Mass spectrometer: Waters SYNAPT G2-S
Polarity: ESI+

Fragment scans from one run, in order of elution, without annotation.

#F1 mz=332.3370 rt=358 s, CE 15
{"mz": [332.337, 241.278, 241.272, 240.273, 91.055], "rel": [100, 2, 2, 44, 13]}

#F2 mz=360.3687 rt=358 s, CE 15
{"mz": [360.368, 300.953, 282.212, 269.313, 269.305, 268.304, 91.055], "rel": [100, 1, 2, 2, 5, 35, 8]}

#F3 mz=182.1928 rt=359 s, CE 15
{"mz": [182.194, 155.120, 153.114, 138.113, 126.067, 112.076, 110.071, 103.957, 101.920, 100.114, 95.062], "rel": [100, 19, 8, 9, 15, 13, 8, 16, 7, 9, 12]}

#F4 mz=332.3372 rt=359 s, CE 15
{"mz": [332.338, 241.276, 240.273, 92.058, 91.055], "rel": [100, 10, 40, 2, 19]}

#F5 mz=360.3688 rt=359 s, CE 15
{"mz": [360.368, 344.832, 328.971, 269.311, 268.303, 204.138, 91.055], "rel": [100, 2, 2, 10, 48, 2, 8]}

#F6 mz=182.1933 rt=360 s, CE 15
{"mz": [182.193, 165.074, 140.074, 136.057, 100.114, 83.089], "rel": [100, 9, 19, 9, 17, 13]}

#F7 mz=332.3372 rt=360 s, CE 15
{"mz": [332.337, 241.276, 240.273, 91.055], "rel": [100, 5, 45, 17]}

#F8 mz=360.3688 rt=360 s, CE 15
{"mz": [360.369, 336.938, 269.306, 268.305, 227.199, 220.769, 162.128, 91.055], "rel": [100, 2, 9, 41, 2, 2, 1, 8]}

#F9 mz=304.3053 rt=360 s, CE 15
{"mz": [304.305, 289.197, 263.085, 236.163, 219.108, 216.148, 213.255, 213.246, 213.168, 212.241, 206.143, 194.136, 160.124, 146.100, 137.137, 107.061, 91.054, 58.066], "rel": [100, 9, 3, 4, 3, 3, 3, 15, 6, 64, 2, 2, 6, 4, 4, 3, 31, 6]}

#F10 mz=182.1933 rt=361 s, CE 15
{"mz": [182.194, 170.062, 155.122, 153.114, 152.064, 138.113, 129.045, 124.100, 123.986, 117.058, 107.985, 100.112, 83.000], "rel": [100, 17, 9, 14, 16, 53, 16, 13, 10, 10, 8, 23, 15]}

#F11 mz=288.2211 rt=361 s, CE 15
{"mz": [288.223, 270.193, 257.103, 248.993, 247.159, 233.159, 232.157, 228.131, 190.166, 184.171, 179.132, 151.072, 147.105, 110.106, 91.054, 85.026], "rel": [100, 17, 34, 23, 16, 28, 24, 16, 14, 14, 35, 14, 32, 40, 25, 14]}

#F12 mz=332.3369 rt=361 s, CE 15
{"mz": [332.336, 241.277, 240.272, 91.056], "rel": [100, 6, 35, 13]}
